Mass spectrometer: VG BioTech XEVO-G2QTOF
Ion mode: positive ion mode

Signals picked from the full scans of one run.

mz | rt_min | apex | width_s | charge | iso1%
163.941 | 0.09 | 4.8e2 | 1 | - | -
143.958 | 0.12 | 4.4e2 | 1 | - | -
163.940 | 0.12 | 4.5e2 | 2 | - | -
135.948 | 0.14 | 4.3e2 | 1 | - | -
135.947 | 0.21 | 5.7e2 | 1 | 1 | 18
159.966 | 0.25 | 4.2e2 | 2 | - | -
182.983 | 0.27 | 5.9e2 | 4 | - | -
118.943 | 0.27 | 5.5e2 | 9 | - | -
113.964 | 0.31 | 5.5e2 | 6 | - | -
128.950 | 0.32 | 8.1e2 | 14 | 1 | 11
163.940 | 0.32 | 4.3e2 | 3 | - | -
182.986 | 0.34 | 5.8e2 | 4 | - | -
186.959 | 0.37 | 7.3e2 | 1 | - | -
182.983 | 0.39 | 4.4e2 | 1 | - | -
113.962 | 0.40 | 5.5e2 | 2 | - | -
186.956 | 0.42 | 8.9e2 | 10 | - | -
143.959 | 0.42 | 4.5e2 | 1 | - | -
163.940 | 0.46 | 4.2e2 | 3 | - | -
113.963 | 0.47 | 5.7e2 | 1 | - | -
182.986 | 0.56 | 5.2e2 | 3 | - | -
163.940 | 0.59 | 4.6e2 | 2 | - | -
186.955 | 0.60 | 8.2e2 | 10 | - | -
186.960 | 0.64 | 4.9e2 | 1 | - | -
118.942 | 0.64 | 5.1e2 | 1 | - | -
146.168 | 0.70 | 5.2e2 | 1 | - | -
158.959 | 0.71 | 6.0e2 | 1 | - | -
68.979 | 0.72 | 7.7e2 | 1 | - | -
498.904 | 0.72 | 6.4e2 | 1 | 1 | 27
413.874 | 0.72 | 5.7e2 | 1 | - | -
73.532 | 0.72 | 9.7e2 | 0 | - | -
240.953 | 0.72 | 5.0e2 | 1 | - | -
240.956 | 0.73 | 5.7e2 | 1 | - | -
316.951 | 0.73 | 4.8e2 | 1 | - | -
612.880 | 0.73 | 4.8e2 | 1 | - | -
94.045 | 0.73 | 1.2e3 | 5 | - | -
452.899 | 0.73 | 8.0e2 | 1 | - | -
315.954 | 0.73 | 4.5e2 | 1 | - | -
411.917 | 0.73 | 9.8e2 | 1 | - | -
454.898 | 0.73 | 4.9e2 | 1 | - | -
314.952 | 0.74 | 7.4e2 | 1 | - | -
204.966 | 0.74 | 6.6e2 | 1 | - | -
386.933 | 0.74 | 6.2e2 | 1 | - | -
107.001 | 0.74 | 7.9e2 | 4 | - | -
614.887 | 0.74 | 5.5e2 | 1 | - | -
413.868 | 0.74 | 4.5e2 | 1 | - | -
755.864 | 0.74 | 5.1e2 | 1 | 1 | 71
204.976 | 0.74 | 4.7e2 | 1 | - | -
527.915 | 0.74 | 5.5e2 | 1 | - | -
644.892 | 0.74 | 6.0e2 | 1 | - | -
912.838 | 0.74 | 4.3e2 | 1 | - | -
288.955 | 0.75 | 9.4e2 | 3 | - | -
528.898 | 0.75 | 6.0e2 | 2 | - | -
160.993 | 0.75 | 5.8e2 | 4 | - | -
870.826 | 0.75 | 4.5e2 | 1 | - | -
697.871 | 0.75 | 4.4e2 | 2 | - | -
525.905 | 0.75 | 1.2e3 | 2 | - | -
271.948 | 0.75 | 8.8e2 | 3 | - | -
298.943 | 0.75 | 7.5e2 | 3 | - | -
754.857 | 0.75 | 7.2e2 | 1 | - | -
499.913 | 0.75 | 7.2e2 | 2 | - | -
614.901 | 0.75 | 4.3e2 | 1 | - | -
611.893 | 0.75 | 1.4e3 | 3 | - | -
157.015 | 0.75 | 7.7e2 | 3 | - | -
470.908 | 0.75 | 5.8e2 | 3 | - | -
811.852 | 0.75 | 4.9e2 | 2 | - | -
854.843 | 0.75 | 4.9e2 | 2 | - | -
586.883 | 0.75 | 4.5e2 | 1 | - | -
386.924 | 0.75 | 1.2e3 | 3 | 1 | 28
698.878 | 0.75 | 7.2e2 | 3 | - | -
611.904 | 0.75 | 6.7e2 | 1 | - | -
68.978 | 0.75 | 6.7e2 | 2 | - | -
413.876 | 0.75 | 5.9e2 | 1 | - | -
870.853 | 0.75 | 5.7e2 | 1 | - | -
74.032 | 0.75 | 5.3e2 | 4 | - | -
927.832 | 0.75 | 4.5e2 | 1 | - | -
227.985 | 0.75 | 1.2e3 | 3 | - | -
113.005 | 0.75 | 4.8e2 | 1 | - | -
969.829 | 0.75 | 4.4e2 | 2 | - | -
500.903 | 0.75 | 4.3e2 | 1 | - | -
220.981 | 0.76 | 1.4e3 | 4 | - | -
355.933 | 0.76 | 7.6e2 | 3 | - | -
298.936 | 0.76 | 6.7e2 | 1 | - | -
453.902 | 0.76 | 6.3e2 | 3 | - | -
469.910 | 0.76 | 6.0e2 | 1 | - | -
611.878 | 0.76 | 5.6e2 | 1 | - | -
316.949 | 0.76 | 5.5e2 | 2 | - | -
496.907 | 0.76 | 1.2e3 | 2 | - | -
754.868 | 0.76 | 9.0e2 | 2 | 1 | 52
614.889 | 0.76 | 8.0e2 | 2 | - | -
727.864 | 0.76 | 6.4e2 | 2 | - | -
158.011 | 0.76 | 6.1e2 | 4 | - | -
527.891 | 0.76 | 5.3e2 | 1 | - | -
926.836 | 0.76 | 4.9e2 | 3 | - | -
867.843 | 0.76 | 4.5e2 | 1 | - | -
185.961 | 0.76 | 1.1e3 | 3 | - | -
468.914 | 0.76 | 7.7e2 | 2 | - | -
113.009 | 0.76 | 6.3e2 | 4 | - | -
697.880 | 0.76 | 6.2e2 | 1 | 2 | 53
186.958 | 0.76 | 5.3e2 | 1 | - | -
725.866 | 0.76 | 4.4e2 | 3 | - | -
752.865 | 0.76 | 4.2e2 | 1 | - | -
314.949 | 0.76 | 1.1e3 | 1 | - | -
423.956 | 0.76 | 6.4e2 | 3 | - | -
840.844 | 0.76 | 5.9e2 | 1 | - | -
100.024 | 0.76 | 5.2e2 | 4 | - | -
106.004 | 0.76 | 8.2e2 | 3 | - | -
582.908 | 0.76 | 5.6e2 | 1 | - | -
66.021 | 0.76 | 5.1e2 | 1 | - | -
82.537 | 0.76 | 1.4e3 | 3 | - | -
265.015 | 0.76 | 1.1e3 | 3 | - | -
243.997 | 0.76 | 9.6e2 | 4 | - | -
697.863 | 0.76 | 5.0e2 | 1 | - | -
267.015 | 0.76 | 4.2e2 | 2 | - | -
354.932 | 0.77 | 1.3e3 | 3 | - | -
288.958 | 0.77 | 1.1e3 | 3 | - | -
726.870 | 0.77 | 6.8e2 | 2 | - | -
812.847 | 0.77 | 5.4e2 | 1 | 1 | 78
450.901 | 0.77 | 1.4e3 | 3 | - | -
496.908 | 0.77 | 1.3e3 | 2 | - | -
134.995 | 0.77 | 1.3e3 | 4 | - | -
314.954 | 0.77 | 9.8e2 | 2 | - | -
240.951 | 0.77 | 7.0e2 | 3 | - | -
469.917 | 0.77 | 6.0e2 | 3 | - | -
74.530 | 0.77 | 5.5e2 | 1 | - | -
606.868 | 0.77 | 4.4e2 | 1 | - | -
842.851 | 0.77 | 4.2e2 | 2 | - | -
82.014 | 0.77 | 1.2e3 | 4 | - | -
243.001 | 0.77 | 9.2e2 | 1 | - | -
451.906 | 0.77 | 7.8e2 | 1 | - | -
470.913 | 0.77 | 6.5e2 | 1 | - | -
297.943 | 0.77 | 6.1e2 | 1 | - | -
868.840 | 0.77 | 7.3e2 | 3 | 2 | 66
88.990 | 0.77 | 1.4e3 | 4 | - | -
614.875 | 0.77 | 5.3e2 | 1 | - | -
583.396 | 0.77 | 5.2e2 | 1 | - | -
696.880 | 0.77 | 4.7e2 | 4 | - | -
498.923 | 0.77 | 4.3e2 | 0 | - | -
87.993 | 0.78 | 1.2e3 | 4 | - | -
611.887 | 0.78 | 1.0e3 | 1 | - | -
451.901 | 0.78 | 9.9e2 | 3 | - | -
755.861 | 0.78 | 7.4e2 | 1 | - | -
754.856 | 0.78 | 6.8e2 | 1 | - | -
538.888 | 0.78 | 5.4e2 | 1 | - | -
424.958 | 0.78 | 4.8e2 | 3 | - | -
870.346 | 0.78 | 4.7e2 | 3 | 1 | 43
926.327 | 0.78 | 4.5e2 | 1 | - | -
140.960 | 0.78 | 4.4e2 | 3 | - | -
613.882 | 0.78 | 9.0e2 | 1 | - | -
271.944 | 0.78 | 8.4e2 | 2 | - | -
66.018 | 0.78 | 7.6e2 | 4 | - | -
423.948 | 0.78 | 5.6e2 | 1 | - | -
528.896 | 0.78 | 5.0e2 | 2 | - | -
157.012 | 0.78 | 4.8e2 | 2 | - | -
356.924 | 0.78 | 4.3e2 | 1 | - | -
219.984 | 0.78 | 1.3e3 | 4 | - | -
585.902 | 0.78 | 4.7e2 | 1 | - | -
699.868 | 0.78 | 5.4e2 | 2 | - | -
499.906 | 0.78 | 5.3e2 | 1 | - | -
726.868 | 0.78 | 4.6e2 | 0 | 1 | 65
497.907 | 0.78 | 9.7e2 | 4 | - | -
450.907 | 0.78 | 9.0e2 | 1 | - | -
287.959 | 0.78 | 7.3e2 | 4 | - | -
869.837 | 0.78 | 7.1e2 | 1 | - | -
272.944 | 0.78 | 6.7e2 | 3 | - | -
753.865 | 0.78 | 5.8e2 | 3 | - | -
898.845 | 0.78 | 4.6e2 | 1 | - | -
583.882 | 0.79 | 6.6e2 | 1 | - | -
314.948 | 0.79 | 6.5e2 | 0 | - | -
316.954 | 0.79 | 4.9e2 | 1 | - | -
234.180 | 0.79 | 1.2e3 | 2 | - | -
129.139 | 0.79 | 5.9e2 | 1 | - | -
266.921 | 0.80 | 5.6e2 | 1 | - | -
436.866 | 0.80 | 4.9e2 | 1 | - | -
324.864 | 0.80 | 1.1e3 | 1 | - | -
519.815 | 0.80 | 4.9e2 | 1 | - | -
519.798 | 0.80 | 4.7e2 | 1 | - | -
602.772 | 0.80 | 1.2e3 | 1 | - | -
604.768 | 0.80 | 9.8e2 | 1 | - | -
522.817 | 0.80 | 5.7e2 | 1 | - | -
686.737 | 0.80 | 5.1e2 | 1 | - | -
688.729 | 0.80 | 4.7e2 | 1 | - | -
492.787 | 0.80 | 5.2e2 | 1 | - | -
772.689 | 0.80 | 4.8e2 | 1 | - | -
656.706 | 0.81 | 1.0e3 | 1 | 1 | 42
742.686 | 0.81 | 4.2e2 | 1 | - | -
740.675 | 0.81 | 9.4e2 | 1 | - | -
910.598 | 0.81 | 6.1e2 | 1 | - | -
994.547 | 0.81 | 6.1e2 | 1 | 1 | 32
1078.514 | 0.81 | 5.3e2 | 1 | - | -
824.633 | 0.81 | 6.0e2 | 1 | - | -
546.726 | 0.81 | 1.3e3 | 2 | - | -
908.596 | 0.81 | 4.9e2 | 1 | 1 | 44
964.543 | 0.82 | 1.1e3 | 1 | 1 | 29
274.873 | 0.82 | 4.4e2 | 2 | - | -
710.654 | 0.82 | 1.4e3 | 1 | - | -
207.889 | 0.82 | 6.7e2 | 2 | - | -
796.626 | 0.82 | 4.7e2 | 2 | - | -
962.535 | 0.82 | 8.6e2 | 1 | 1 | 81
1130.456 | 0.82 | 6.2e2 | 1 | 1 | 69
742.662 | 0.82 | 4.6e2 | 1 | - | -
